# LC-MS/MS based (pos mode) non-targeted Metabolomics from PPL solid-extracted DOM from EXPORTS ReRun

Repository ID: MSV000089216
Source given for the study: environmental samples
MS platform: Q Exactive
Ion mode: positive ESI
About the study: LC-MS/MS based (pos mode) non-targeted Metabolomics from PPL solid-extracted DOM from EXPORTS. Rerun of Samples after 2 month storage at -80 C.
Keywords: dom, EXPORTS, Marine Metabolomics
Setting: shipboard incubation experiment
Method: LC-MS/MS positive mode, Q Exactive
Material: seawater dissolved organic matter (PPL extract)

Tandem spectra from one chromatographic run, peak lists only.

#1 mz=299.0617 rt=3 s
strong (>30%): 91.0583 221.7419 268.9974 285.0285 299.0616
medium (5-30%): 73.0476 124.1161 192.7757 283.0306

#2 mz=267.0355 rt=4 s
strong (>30%): 73.0475 91.0578 229.0023
medium (5-30%): 191.0887 205.1455 221.0385 227.0224 247.0107 252.9838 267.0323

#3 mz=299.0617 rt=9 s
strong (>30%): 221.7553 285.0285 299.0620
medium (5-30%): 73.0474 83.8757 91.0581 268.9948 276.8637

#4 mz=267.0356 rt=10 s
strong (>30%): 73.0475 91.0579 218.7887 229.0017
medium (5-30%): 127.0194 211.0247 252.9830 265.0201 267.0329

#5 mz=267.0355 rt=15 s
strong (>30%): 73.0474 91.0579 221.0092 229.0019
medium (5-30%): 216.0217 225.0406 227.0205 237.0565 246.7187 252.9833 265.0196 267.0325

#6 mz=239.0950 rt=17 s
strong (>30%): 56.9429 200.8513 218.8619
medium (5-30%): 55.9351 57.9355 72.9377 74.9534 90.9482 118.9430 197.8909 199.8913 215.9017 216.8476 217.9019 228.8461 234.8598 235.8646
weak (<5%): 136.9532 179.8803 180.8876 181.8809 182.8406 198.8563 201.8506 208.8834 214.8937 217.8532 226.8949

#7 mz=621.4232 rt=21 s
strong (>30%): 74.0971 183.1623
medium (5-30%): 147.1854 185.1587 224.9775

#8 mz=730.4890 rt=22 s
strong (>30%): 74.0970 183.1624
medium (5-30%): 95.9913 138.8465 147.1851 185.1585 220.1709 237.9977 292.2279 374.7310 608.8455

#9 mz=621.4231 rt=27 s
strong (>30%): 74.0970 183.1622
medium (5-30%): 147.1859 185.1592 538.3451

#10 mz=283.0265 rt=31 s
strong (>30%): 218.9837
medium (5-30%): 186.0610 187.0625 190.9889 191.9904 200.9735 219.9849 232.0155 259.9653 260.0098
weak (<5%): 158.0660 159.0682 162.9930 172.9788 176.0771 204.0716 205.0732 241.9999 262.9597 268.9785

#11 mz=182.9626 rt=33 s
strong (>30%): 134.9990 153.0096 162.9938
medium (5-30%): 98.9782 116.9886 144.9833 172.9782
weak (<5%): 68.9828 86.9933 104.0195 105.0037 113.9640 126.9728 131.9744 154.9676 159.9693 160.0457 160.0641 160.0821 178.0744 178.0928 181.0039

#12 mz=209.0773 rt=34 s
strong (>30%): 158.0663 176.0769 186.0613
medium (5-30%): 140.0557 162.9939 168.0508 204.0718
weak (<5%): 128.0195 144.9833 146.0300 185.9861 186.0099 209.0770

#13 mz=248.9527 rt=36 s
strong (>30%): 128.0196 202.9210 220.9314 225.9368
medium (5-30%): 82.9454 110.0085 130.0166 146.0303 148.0276 238.9426 243.9477

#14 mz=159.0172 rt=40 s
strong (>30%): 117.9907 136.0011
medium (5-30%): 58.9541 99.9803 154.0116 159.0171
weak (<5%): 64.0165 76.9644 94.9748 118.0348 136.0452 141.0065

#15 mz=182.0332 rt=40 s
strong (>30%): 117.9907 136.0011
medium (5-30%): 58.9540 99.9803 141.0065 159.0170
weak (<5%): 76.9652 94.9757 100.0246 102.0223 120.0327 163.9379

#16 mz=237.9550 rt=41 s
strong (>30%): 128.0195 200.9233 218.9339
medium (5-30%): 68.9828 80.9484 82.9455 86.9932 105.0035 110.0091 117.9908 118.9916 119.9878 130.0167 136.0011 137.0022 137.9987 146.0301 223.9394 232.9212
weak (<5%): 82.0142 100.0249 120.9885 138.9990 182.9129 191.9895 209.9554 214.9462 232.9496

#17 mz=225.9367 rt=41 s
strong (>30%): 128.0195 130.0168 202.9207 220.9313
medium (5-30%): 68.9828 86.9933 88.9908 100.0248 105.0038 110.0091 117.9908 136.0012 146.0299 148.0273 161.9400 179.9505 202.9654 211.9542 220.9814 225.9367
weak (<5%): 70.9804 82.0141 102.0223 112.0067 129.0205 143.9293 184.9092 192.9861

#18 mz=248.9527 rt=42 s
strong (>30%): 128.0195 130.0168 202.9206 220.9312 225.9367
medium (5-30%): 86.9933 96.9223 110.0091 146.0300 148.0272 184.9098 211.9532 238.9416 243.9477
weak (<5%): 68.9828 70.9803 82.0143 82.9454 88.9907 100.0249 102.0221 105.0039 107.0010 112.0065 129.0206 182.9575 201.9246 219.9344

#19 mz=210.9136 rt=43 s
strong (>30%): 82.9455 128.0195 160.0635 182.9572 188.0586
medium (5-30%): 55.0002 68.9829 71.0916 80.9484 86.9933 100.0247 105.0035 110.0087 129.0217 132.0720 134.0126 146.0296 173.9779 178.0746 185.9860 187.9870 206.0695

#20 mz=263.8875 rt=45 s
strong (>30%): 64.0165
medium (5-30%): 80.9482 82.9453 219.8526 244.9478 258.8817
weak (<5%): 239.7616 240.1063

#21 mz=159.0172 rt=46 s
strong (>30%): 117.9908 136.0012
medium (5-30%): 58.9541 99.9804 154.0118 159.0170
weak (<5%): 64.0166 76.9652 94.9756 114.0916 131.0857 141.0064

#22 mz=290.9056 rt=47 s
strong (>30%): 80.9484
medium (5-30%): 82.9455 128.0195 146.0299 164.9207 244.8732 262.8838
weak (<5%): 59.9371 68.9830 74.0348 82.0145 105.0037 110.0090 130.0168 145.1612 225.1292 244.9486 267.8890 267.9642 285.8979

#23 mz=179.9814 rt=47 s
strong (>30%): 82.0144 100.0248 118.0352
medium (5-30%): 174.9759 179.9812
weak (<5%): 58.9989 102.9035 123.0409 128.0197 156.9650 161.9398

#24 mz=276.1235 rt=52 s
strong (>30%): 164.9207 192.9868
medium (5-30%): 60.0451 74.0608 80.9483 87.0438 128.0196 129.0200 136.8916 169.0347 187.0443 188.1067 190.9886 206.1170 214.1226 216.0031 218.1176 222.8405 223.0223 232.0959 241.0314 244.9477 254.9026 260.0948 260.1291

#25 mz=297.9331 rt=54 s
strong (>30%): 94.0655 128.0191 192.9871 194.9843 274.8995 280.1212 280.1547 292.9276
medium (5-30%): 190.0865

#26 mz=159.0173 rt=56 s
strong (>30%): 117.9907 136.0011
medium (5-30%): 55.9351 58.9540 99.9803 128.9508 135.9456 146.9614 153.9559 154.0116
weak (<5%): 72.9378 73.9455 76.9335 76.9646 88.9688 89.9403 90.9482 100.1126 106.9943 107.9508 108.9585 114.9719 117.9600 125.9610 131.0862 137.0471 141.0066 159.0172

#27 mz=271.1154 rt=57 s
strong (>30%): 191.0767 242.9508 260.9614 271.1118
medium (5-30%): 80.9483 117.9908 119.9878 128.0192 136.0008 137.9985 164.9202 190.9887 224.9406 253.1549 265.9667
weak (<5%): 60.9511 64.0164 101.9775 139.9956 147.0505 152.0715 165.0606 173.0658 196.9458 207.1144 225.0877 225.1234 234.8983

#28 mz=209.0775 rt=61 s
strong (>30%): 186.0613 204.0718
medium (5-30%): 132.0505 158.0658 160.0820 163.0867 168.0504 178.0925 191.0811 191.1181
weak (<5%): 59.0497 82.9451 86.9934 114.0401 118.9610 121.1007 126.1297 136.0990 150.0616 167.0823 176.0765 180.9595 204.0942

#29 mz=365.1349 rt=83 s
strong (>30%): 267.1549 285.1663
medium (5-30%): 159.0811 228.1592 245.1860 319.1287 329.1110 347.0804 347.1222 365.1339
weak (<5%): 110.0604 185.0615 287.0995 301.1159 307.1115 319.0891

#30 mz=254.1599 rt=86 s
strong (>30%): 59.0498 87.0444 97.0283 103.0391 124.0750 128.0193 136.0757 140.1064 146.0295 150.0913 163.0964 180.1035 190.0858 208.0601 208.0966 222.0752 230.9014 230.9798 236.0564 236.0915 236.1654 248.9121
medium (5-30%): 74.0968 77.0605 94.0653 107.0857
